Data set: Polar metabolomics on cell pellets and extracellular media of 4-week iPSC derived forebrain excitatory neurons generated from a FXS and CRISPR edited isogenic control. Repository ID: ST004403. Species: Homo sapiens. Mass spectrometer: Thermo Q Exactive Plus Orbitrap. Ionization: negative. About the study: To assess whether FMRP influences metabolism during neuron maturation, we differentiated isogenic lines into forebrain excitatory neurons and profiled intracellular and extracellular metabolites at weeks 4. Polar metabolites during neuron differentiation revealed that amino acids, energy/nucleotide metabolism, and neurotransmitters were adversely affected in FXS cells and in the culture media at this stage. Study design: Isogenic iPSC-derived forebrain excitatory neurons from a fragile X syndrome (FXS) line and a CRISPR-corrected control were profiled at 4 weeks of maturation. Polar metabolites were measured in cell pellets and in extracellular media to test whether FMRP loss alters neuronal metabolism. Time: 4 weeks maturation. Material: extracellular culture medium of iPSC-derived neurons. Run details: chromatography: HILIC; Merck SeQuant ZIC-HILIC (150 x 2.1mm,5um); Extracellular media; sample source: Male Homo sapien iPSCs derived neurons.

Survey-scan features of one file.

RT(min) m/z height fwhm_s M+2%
4.68 257.116 1.4e5 3 -
4.68 137.046 1.4e5 7 -
4.68 172.070 1.4e5 6 -
4.68 213.078 1.4e5 10 -
4.68 148.062 1.4e5 7 -
4.68 227.105 1.3e5 3 -
4.68 143.035 1.3e5 10 -
4.68 223.073 1.3e5 5 -
4.68 185.046 1.3e5 9 -
4.68 203.057 1.2e5 7 -
4.68 251.105 1.2e5 5 -
4.68 153.030 1.2e5 10 -
4.68 232.084 1.1e5 5 -
4.68 252.100 1.1e5 6 -
4.68 104.024 1.1e5 9 -
4.68 149.054 1.1e5 7 -
4.68 84.027 1.1e5 13 -
4.68 230.068 1.1e5 6 -
4.73 76.969 5.2e5 23 -
4.73 235.072 1.7e5 12 -
4.73 207.080 1.4e5 11 -
4.75 391.126 1.8e5 20 -
4.75 164.091 1.8e5 11 -
4.75 307.062 1.1e5 11 -
4.78 164.063 8.6e5 9 -
4.78 204.064 4.6e5 21 -
4.78 164.085 4.4e5 6 -
4.78 164.060 3.9e5 13 -
4.78 164.054 2.9e5 6 -
4.78 132.867 1.5e5 17 -
4.78 144.066 1.2e5 27 -
4.78 306.058 9.4e5 14 -
4.80 169.097 4.7e5 26 -
4.80 265.148 3.5e5 24 -
4.80 375.160 2.0e5 13 -
4.80 123.044 1.3e5 39 -
4.82 416.098 9.1e5 30 -
4.82 148.048 6.8e5 13 -
4.82 325.185 6.2e5 104 -
4.82 170.091 5.8e5 13 -
4.82 538.194 3.7e5 12 -
4.82 186.113 2.2e5 16 -
4.82 329.151 1.6e5 7 -
4.82 367.107 1.5e5 13 5
4.82 136.990 1.2e5 27 -
4.85 136.050 1.0e6 4 -
4.85 81.044 7.7e5 6 -
4.85 162.055 2.9e5 21 -
4.85 117.019 2.5e5 6 -
4.85 192.066 2.2e5 23 -
4.85 118.065 2.0e5 14 -
4.85 245.078 2.0e5 7 -
4.85 208.934 1.9e5 21 -
4.85 410.158 1.7e5 9 -
4.85 232.084 1.4e5 4 -
4.85 385.071 1.3e5 10 -
4.85 152.071 1.2e5 9 -
4.85 153.029 1.2e5 6 -
4.85 417.102 1.6e5 26 -
4.87 220.101 1.0e6 119 -
4.87 237.124 9.9e5 26 -
4.87 116.071 8.7e5 213 -
4.87 165.068 6.5e5 14 -
4.87 164.057 3.3e5 9 -
4.87 235.121 2.6e5 123 -
4.87 164.005 2.2e5 6 -
4.87 146.060 2.0e5 16 -
4.87 312.172 1.3e5 23 -
4.87 151.039 1.1e5 17 -
4.87 297.153 3.0e5 85 4
4.87 326.188 1.3e5 28 -
4.89 164.077 6.6e5 13 -
4.89 164.087 2.6e5 8 -
4.89 135.011 1.8e5 24 -
4.89 294.179 1.7e5 55 -
4.89 140.071 1.4e5 30 -
4.89 215.009 1.1e5 49 -
4.92 76.969 5.9e5 6 -
4.92 170.996 3.1e5 49 -
4.92 269.116 1.8e5 12 -
4.92 252.100 1.4e5 10 -
4.92 267.066 6.3e5 15 -
4.94 133.065 1.3e5 73 -
4.94 515.107 1.2e5 13 -
4.95 322.092 6.2e5 14 -
4.95 509.154 1.8e5 9 -
4.95 232.925 1.8e5 30 -
4.97 101.060 4.3e5 24 -
4.99 198.078 1.1e6 9 -
4.99 172.062 1.1e6 9 -
4.99 146.071 1.0e6 10 -
4.99 173.046 9.3e5 9 -
4.99 166.053 9.0e5 20 -
4.99 213.089 8.8e5 9 -
4.99 116.024 8.5e5 9 -
4.99 119.024 7.9e5 9 -
4.99 108.055 7.2e5 10 -
4.99 133.040 7.2e5 9 -
4.99 210.078 6.8e5 9 -
4.99 214.073 6.5e5 7 -
4.99 201.078 5.8e5 9 -
4.99 200.094 5.2e5 9 -
4.99 225.089 5.2e5 4 -
4.99 212.094 5.2e5 9 -
4.99 89.013 5.0e5 7 -
4.99 174.066 4.9e5 9 -
4.99 191.057 4.9e5 9 -
4.99 196.062 4.8e5 7 -
4.99 156.056 4.7e5 7 -
4.99 169.051 4.5e5 9 -
4.99 146.054 4.4e5 9 -
4.99 203.093 4.3e5 9 -
4.99 117.019 4.2e5 4 -
4.99 158.071 4.1e5 9 -
4.99 228.089 3.6e5 4 -
4.99 211.073 3.5e5 9 -
4.99 239.105 2.9e5 3 -
4.99 115.029 2.8e5 9 -
4.99 242.105 2.4e5 4 -
4.99 255.100 2.4e5 4 -
4.99 241.084 2.4e5 8 -
4.99 229.084 2.3e5 5 -
4.99 197.083 2.1e5 9 -
4.99 147.055 2.1e5 10 -
4.99 226.073 2.0e5 5 -
4.99 224.094 2.0e5 9 -
4.99 189.041 2.0e5 9 -
4.99 146.024 1.9e5 39 -
4.99 230.068 1.8e5 4 -
4.99 232.084 1.7e5 8 -
4.99 240.089 1.7e5 5 -
4.99 95.060 1.6e5 26 -
4.99 223.073 1.6e5 4 -
4.99 282.111 1.5e5 8 -
4.99 96.044 1.5e5 10 -
4.99 296.127 1.3e5 4 -
4.99 238.109 1.2e5 4 -
5.01 110.035 1.1e6 10 -
5.01 93.008 1.1e6 9 -
5.01 187.062 9.9e5 9 -
5.01 177.077 9.1e5 9 -
5.01 173.082 8.9e5 9 -
5.01 146.035 8.7e5 9 -
5.01 160.051 8.2e5 9 -
5.01 161.046 7.8e5 10 -
5.01 158.046 7.2e5 9 -
5.01 183.067 7.1e5 9 -
5.01 216.089 6.9e5 9 -
5.01 114.018 6.7e5 11 -
5.01 190.073 6.5e5 9 -
5.01 184.062 6.1e5 9 -
5.01 185.083 6.1e5 9 -
5.01 93.033 6.0e5 81 -
5.01 96.055 6.0e5 9 -
5.01 164.046 5.6e5 9 -
5.01 161.082 5.5e5 9 -
5.01 152.046 5.0e5 9 -
5.01 133.059 4.8e5 9 -
5.01 123.019 4.8e5 9 -
5.01 188.057 4.6e5 9 -
5.01 76.003 4.3e5 9 -
5.01 164.082 4.2e5 11 -
5.01 178.061 4.2e5 9 -
5.01 205.073 4.0e5 9 -
5.01 237.089 3.5e5 4 -
5.01 162.078 3.5e5 9 -
5.01 179.056 3.3e5 13 -
5.01 176.082 3.3e5 9 -
5.01 98.035 3.1e5 9 -
5.01 199.073 3.1e5 17 -
5.01 177.041 3.0e5 9 -
5.01 104.024 2.4e5 9 -
5.01 84.027 1.8e5 11 -
5.01 126.030 1.7e5 9 -
5.01 137.071 1.6e5 10 -
5.01 146.046 1.6e5 9 -
5.01 125.071 1.5e5 10 -
5.01 153.066 1.3e5 10 -
5.01 188.082 1.2e5 6 -
5.04 76.969 6.2e5 7 -
5.04 293.052 2.4e5 10 -
5.06 121.040 1.1e6 10 -
5.06 149.046 1.0e6 9 -
5.06 108.019 9.3e5 9 -
5.06 202.073 9.3e5 9 -
5.06 137.035 9.0e5 9 -
5.06 138.066 8.6e5 9 -
5.06 125.035 8.2e5 9 -
5.06 117.019 7.1e5 4 -
5.06 134.071 6.8e5 9 -
5.06 150.030 6.5e5 9 -
5.06 135.055 6.2e5 10 -
5.06 121.028 6.2e5 50 -
5.06 228.089 5.7e5 3 -
5.06 225.089 5.6e5 3 -
5.06 138.030 5.6e5 9 -
5.06 120.019 5.4e5 9 -
5.06 119.060 5.2e5 9 -
5.06 174.078 5.1e5 9 -
5.06 139.050 4.8e5 9 -
